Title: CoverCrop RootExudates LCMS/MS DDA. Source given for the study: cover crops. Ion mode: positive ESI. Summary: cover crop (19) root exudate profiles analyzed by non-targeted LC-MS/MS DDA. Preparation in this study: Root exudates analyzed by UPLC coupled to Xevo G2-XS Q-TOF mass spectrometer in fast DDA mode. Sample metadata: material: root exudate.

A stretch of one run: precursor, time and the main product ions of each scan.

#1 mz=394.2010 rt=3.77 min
mz,intensity
394.1996,100
294.2151,97
270.9805,50
280.1934,33
295.2272,20
290.8346,17
348.1962,16
248.1662,14
280.2077,13
376.2612,13
229.1268,13
140.1141,12
127.0989,11
214.1426,11
263.1365,11
305.1269,11
100.0741,11
221.0419,11
99.9811,10
262.0747,10
141.1033,10
126.0578,10
251.1100,10
265.0699,10
331.2377,10
277.1571,9
203.1297,9
313.1428,9

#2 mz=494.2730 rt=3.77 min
mz,intensity
476.2939,100
384.0962,89
380.2626,75
296.9038,70
460.1649,58
334.0920,57
379.1138,56
476.2680,56
259.1530,54
390.7081,54
242.0703,53
350.0915,51
413.2659,51
315.1713,49
354.1071,49
243.1216,48
242.1804,46
147.0848,43
284.0188,43
441.2393,42
317.1570,41
477.1846,41
407.2003,39
485.2489,37
115.0370,36
190.1213,36
308.0193,36
259.0733,35

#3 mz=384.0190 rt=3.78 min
mz,intensity
185.0483,100
325.0786,70
176.0487,65
231.0817,65
219.0498,64
232.1179,64
338.1472,60
343.1555,56
272.2694,54
285.1253,51
367.2072,51
120.0837,50
112.1217,47
113.0231,46
303.1478,44
149.0256,43
265.0536,42
288.1907,42
218.1024,40
278.1261,40
238.1676,39
348.2265,39
100.9415,36
222.1601,36
254.0525,36
150.0544,35
112.0770,34
242.1231,34

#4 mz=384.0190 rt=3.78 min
mz,intensity
366.1720,100
208.1364,89
112.1103,85
130.0728,65
297.1616,56
297.6809,53
320.1901,52
302.1713,47
206.0874,46
224.1541,46
149.1083,44
243.0132,44
210.0857,42
256.9873,41
205.0910,40
223.9561,40
303.0193,38
86.0977,37
126.0610,37
177.0171,37
318.1541,37
330.1866,37
221.9898,37
114.0575,36
127.0606,36
320.0624,36
200.1180,35
201.0733,35

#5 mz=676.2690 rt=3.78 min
mz,intensity
331.6587,100
327.8690,76
515.8776,73
110.0828,66
383.1832,55
514.2324,51
550.2539,51
600.2598,50
514.2089,44
335.1464,43
600.3506,43
441.1550,42
327.2081,41
615.2592,39
616.2880,38
655.8078,38
383.0673,34
495.9413,34
501.1094,34
154.0855,33
649.9872,33
244.1409,32
656.5587,32
292.1633,31
538.2568,31
658.2844,31
201.0916,30
353.1209,30

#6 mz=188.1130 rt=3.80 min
mz,intensity
160.1120,100
160.1207,29
107.0691,19
161.1176,18
146.0967,17
128.0658,15
115.0492,14
131.0596,13
107.0578,10
145.0981,10
131.0747,9
116.0538,9
148.1113,8
174.1118,7
77.0424,7
91.0542,7
157.0955,7
105.0689,6
172.0768,6
158.0939,6
159.1039,6
86.0316,5
132.0392,5
144.0783,5
145.0793,5
65.0420,5
105.0746,5
116.0633,5

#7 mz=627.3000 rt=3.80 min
mz,intensity
526.1052,100
241.1605,63
536.2092,62
568.2905,57
555.2410,45
516.7706,43
591.2701,41
397.1986,37
510.2770,36
481.1469,35
610.3442,35
519.2341,32
583.4023,32
438.1469,31
488.1009,31
598.4342,30
611.1910,30
171.1094,29
555.6366,29
226.0358,27
357.2035,27
216.1267,26
256.2035,25
271.1331,25
610.1678,24
568.2516,23
159.1071,23
200.7667,23

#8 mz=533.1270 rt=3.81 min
mz,intensity
329.0860,100
227.0548,42
245.0652,16
330.1002,12
488.1905,4
269.0648,4
217.1276,3
201.1394,3
389.1856,3
311.0795,3
515.7091,3
455.1536,2
160.0435,2
344.1573,2
396.0711,2
155.1059,2
470.0261,2
237.1095,2
511.7564,2
522.2040,2
228.0561,2
374.9117,2
444.2032,2
445.2819,2
515.3000,2
517.1162,2
329.1649,2
112.0887,2

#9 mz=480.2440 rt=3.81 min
mz,intensity
352.2202,100
352.2335,83
356.2358,74
311.0959,67
291.1806,64
100.0792,58
260.1666,56
399.1471,55
423.1537,55
462.2519,53
462.7425,53
285.2028,49
182.0865,48
366.2372,48
392.1508,48
293.0690,47
416.1429,47
282.1664,45
462.1962,45
150.0942,44
422.1559,44
166.0685,43
309.1331,43
438.2361,43
162.0750,37
174.0581,37
371.1290,37
228.0744,35

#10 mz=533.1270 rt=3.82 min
mz,intensity
329.0855,100
227.0619,31
245.0614,18
227.0478,17
533.1207,7
330.0889,6
269.0653,6
167.0347,4
244.1432,4
170.1222,4
516.1654,3
524.7274,3
342.7296,3
372.2529,3
228.0634,3
311.0779,3
313.0359,3
259.0954,3
293.0564,3
362.9830,2
366.1833,2
452.0601,2
164.9393,2
335.0854,2
318.0286,2
356.8878,2
199.0271,2
251.0493,2

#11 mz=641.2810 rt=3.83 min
mz,intensity
597.4796,100
354.1279,46
608.6585,42
204.1135,32
623.3361,32
500.1616,25
327.0483,22
561.1678,18
591.2953,18
228.1421,17
394.0711,17
597.4478,16
612.2610,16
185.0988,16
233.1095,16
495.2589,16
598.4687,15
280.1570,15
425.1784,15
396.6515,14
497.9950,14
174.0389,13
267.1031,13
371.2933,13
553.1506,13
611.2410,13
598.4901,13
450.0678,13

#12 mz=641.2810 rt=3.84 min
mz,intensity
597.4769,100
597.4597,53
606.7509,36
214.1346,30
583.2969,29
598.4720,17
414.2930,16
318.1268,16
336.1447,16
596.1818,15
625.2518,15
422.1610,13
479.2591,13
355.2348,13
154.0051,12
411.1950,12
496.3040,12
566.0940,11
292.1761,11
518.3488,11
606.2711,11
247.1536,10
355.0699,10
532.1587,10
579.0340,10
605.2216,10
316.1091,9
539.2460,9

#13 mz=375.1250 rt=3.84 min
mz,intensity
264.0368,100
286.1960,51
278.1391,50
140.0762,45
317.1213,44
217.1414,38
231.0773,37
294.8379,32
261.1284,27
204.0943,26
332.1239,26
375.1244,25
357.2093,24
154.1208,23
233.1198,23
70.0630,23
86.0971,21
240.1266,21
257.0995,19
165.0750,19
264.0782,19
151.0641,18
190.0844,18
238.0576,18
145.1216,17
174.1531,17
269.1624,17
297.0406,17

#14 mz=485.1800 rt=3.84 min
mz,intensity
173.1041,100
227.1789,95
467.2024,78
295.0945,71
131.0806,69
155.0919,61
114.0907,54
226.2040,53
421.0778,47
340.2650,46
228.1613,43
397.2125,42
321.0695,41
455.7985,37
467.3429,34
243.2961,33
357.2922,30
70.0829,29
228.1794,29
189.0582,29
193.0502,29
467.0912,28
295.1178,27
321.1884,27
359.0895,26
155.0988,25
245.1912,25
299.2106,24

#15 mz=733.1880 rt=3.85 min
mz,intensity
557.1677,100
558.1639,32
733.1806,20
662.7664,7
558.1443,6
458.7020,6
558.1922,5
724.7640,5
395.1374,5
331.0907,4
548.7238,4
591.2766,4
143.0479,4
441.0902,4
473.1091,4
342.1121,3
647.1514,3
234.1598,3
547.6865,3
321.0617,3
654.3208,3
634.0722,3
454.1739,3
649.3498,3
695.8266,3
294.1568,3
557.5411,3
602.2398,3

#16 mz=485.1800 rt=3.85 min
mz,intensity
295.1003,100
340.2604,61
114.0957,57
227.1710,53
228.1594,49
155.0931,43
227.1832,42
156.0761,42
267.1040,40
131.0803,37
367.2044,34
114.0901,33
227.1937,29
113.0714,24
209.1660,23
299.1713,23
467.2386,23
468.1950,23
338.1584,23
341.2537,23
187.1541,22
314.1220,22
291.1547,20
315.1314,19
264.0779,19
311.0888,19
296.1004,18
468.2771,18

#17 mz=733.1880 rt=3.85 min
mz,intensity
557.1577,100
557.1779,88
558.1678,31
577.1780,24
541.3506,23
727.8668,22
718.9415,22
395.2881,20
466.6918,13
539.1647,13
656.2082,13
584.5489,12
487.2596,10
333.0485,10
673.8452,9
716.3646,9
299.1389,9
439.0685,9
539.7204,9
603.6458,9
669.8264,9
278.1405,8
569.3511,8
716.1216,8
122.0224,8
674.1058,8
715.3378,8
651.1789,7

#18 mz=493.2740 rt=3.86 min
mz,intensity
379.2679,100
379.2845,25
380.2838,13
476.2758,6
476.3314,5
380.2632,5
317.1256,5
482.7430,4
332.0118,4
340.2219,4
435.0589,4
98.0966,4
123.0859,3
159.0730,3
267.1407,3
316.6632,3
475.2899,3
379.2411,3
128.0768,3
346.1265,3
338.1916,3
453.0594,3
251.1363,2
394.0631,2
152.1125,2
192.1027,2
268.1542,2
432.7224,2

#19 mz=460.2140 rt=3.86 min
mz,intensity
103.0423,100
103.0355,36
272.0100,18
221.1456,16
89.0588,15
442.2140,15
282.0824,15
137.0770,14
235.1200,14
107.0115,13
429.6688,13
343.0716,13
253.0648,11
133.0875,11
345.2253,11
400.1602,11
331.1703,11
298.2285,11
443.1630,11
129.0234,10
191.0584,10
131.0685,10
141.0156,10
349.1899,10
114.0906,9
321.1826,9
405.4014,9
231.1628,9

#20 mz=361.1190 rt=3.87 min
mz,intensity
303.1432,100
296.0483,76
230.0813,64
298.1050,59
114.0941,56
212.0838,54
213.2117,54
97.0709,53
272.1422,53
173.0773,52
321.1423,50
204.0689,48
202.1250,47
261.1079,47
361.1229,46
102.0631,45
143.0839,44
259.1225,44
279.1637,43
124.1146,42
185.1009,42
162.0734,41
251.0523,41
217.1015,39
225.1117,39
255.1133,38
316.0862,38
153.0740,37

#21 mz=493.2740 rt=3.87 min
mz,intensity
379.2702,100
379.2579,30
380.2745,11
410.1177,5
212.1405,4
241.0161,4
349.1787,4
214.0759,4
356.1443,4
388.1350,4
318.0492,4
263.1093,4
284.1175,4
411.2967,4
450.1685,4
151.0465,3
144.1013,3
411.7281,3
456.1548,3
229.1291,3
245.1991,3
378.8521,3
422.6712,3
436.2884,3
96.0528,3
191.1052,3
249.1707,3
371.1302,3

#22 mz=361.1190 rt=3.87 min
mz,intensity
303.1426,100
303.1585,95
166.0908,82
100.0427,79
219.1265,73
183.1250,69
255.1140,56
255.1257,56
361.1200,50
233.0444,48
187.0577,45
321.1438,45
270.1927,44
256.0753,43
264.1032,40
259.1181,38
301.1191,38
87.0940,37
135.0717,35
201.1254,35
316.1819,35
135.0914,34
139.0791,34
329.1414,32
279.1701,31
262.1147,30
185.0936,30
106.0306,29

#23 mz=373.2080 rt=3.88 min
mz,intensity
114.0926,100
228.1607,40
243.1325,15
197.1292,11
215.1812,10
228.1729,10
373.2032,8
229.1662,7
132.1003,7
227.1728,5
313.1662,5
215.1447,5
72.0816,4
228.1116,4
274.0422,4
229.1768,4
97.0619,4
86.0974,3
175.0870,3
241.1041,3
291.0940,3
220.0374,3
227.1828,3
207.0598,3
327.2010,3
198.0953,3
235.0912,3
231.1422,3

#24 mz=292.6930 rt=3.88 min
mz,intensity
162.0568,100
114.0930,76
134.0585,24
276.1422,21
116.0533,21
279.1274,20
100.1160,19
83.0855,16
194.0961,15
134.0665,15
196.1707,14
227.1907,14
205.0826,13
275.1340,12
135.0445,12
96.0803,11
182.1555,11
213.1969,11
261.1131,11
91.0548,10
229.1232,10
239.1793,10
261.1273,9
98.9863,9
132.0838,9
155.1285,9
155.0679,8
117.1402,8

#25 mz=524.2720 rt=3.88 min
mz,intensity
438.2228,100
426.1184,64
508.2104,49
507.2269,45
506.2928,42
515.1731,39
435.1789,39
154.1201,39
239.1863,37
127.0391,36
447.3311,36
147.1107,33
408.1875,33
375.0898,32
464.1559,31
225.0923,30
110.0696,27
256.1044,27
444.2322,27
134.1020,27
255.1231,27
294.0995,27
359.1918,27
404.0745,27
454.2085,25
293.0623,24
306.1411,24
326.2487,24

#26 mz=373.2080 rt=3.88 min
mz,intensity
228.1600,100
114.0926,81
132.1059,18
229.1723,10
243.1365,8
278.1281,7
230.1119,7
237.0646,6
102.0539,6
223.1515,5
227.1757,5
240.1484,5
245.1850,5
292.1609,5
356.1929,4
356.2821,4
115.0973,4
197.0994,4
204.1126,4
356.2262,4
86.0964,4
120.0914,4
197.1316,4
229.1570,3
230.2348,3
269.2130,3
355.1245,3
102.0952,3

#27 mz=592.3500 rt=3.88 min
mz,intensity
377.1790,100
303.1605,97
519.1802,94
335.6726,80
379.2803,78
390.0863,74
541.2352,71
485.2894,61
351.1711,59
487.2261,58
267.1460,55
296.9519,55
433.1029,55
358.2318,54
297.1153,51
539.3392,51
149.0269,49
112.1169,48
490.2975,48
548.3707,48
530.9111,46
265.1411,43
330.1351,43
564.7532,43
114.0916,42
298.1435,42
480.2835,42
552.0616,42

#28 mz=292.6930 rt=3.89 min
mz,intensity
162.0555,100
114.0910,57
134.0616,56
100.1137,52
114.0957,34
116.0496,26
279.1302,22
163.0386,22
107.0496,20
83.0890,17
96.0862,17
140.1099,16
155.0692,14
213.1924,14
261.1215,13
148.1196,12
106.0651,10
84.0876,8
210.1483,8
127.0433,8
236.1802,8
165.1152,8
249.0877,7
182.1606,7
275.1503,7
55.0545,7
167.0696,7
172.1590,7

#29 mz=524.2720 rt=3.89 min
mz,intensity
524.2718,100
416.4639,64
387.1297,20
198.1350,18
507.3127,17
369.0851,14
506.2134,13
88.0454,12
308.6802,12
310.2151,11
406.2542,11
234.0814,11
352.2595,11
438.2177,11
275.1766,11
423.6744,10
216.1221,10
232.1017,10
392.1128,10
506.2877,10
103.0594,9
329.2004,9
344.9362,9
355.1967,9
407.2358,9
352.9525,8
367.8029,8
261.0851,8

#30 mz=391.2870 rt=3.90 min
mz,intensity
338.2713,100
320.2580,68
355.2980,64
374.3099,53
72.0807,50
72.0868,48
355.2812,43
110.0676,38
339.2593,37
108.0493,36
230.1258,35
320.2129,35
279.1691,34
187.0764,33
239.1491,30
149.0299,28
244.1588,25
149.0236,24
211.1214,23
239.2025,23
320.2413,23
201.0941,22
373.3036,22
69.0739,21
356.2878,21
123.0518,21
172.1335,21
333.2343,21
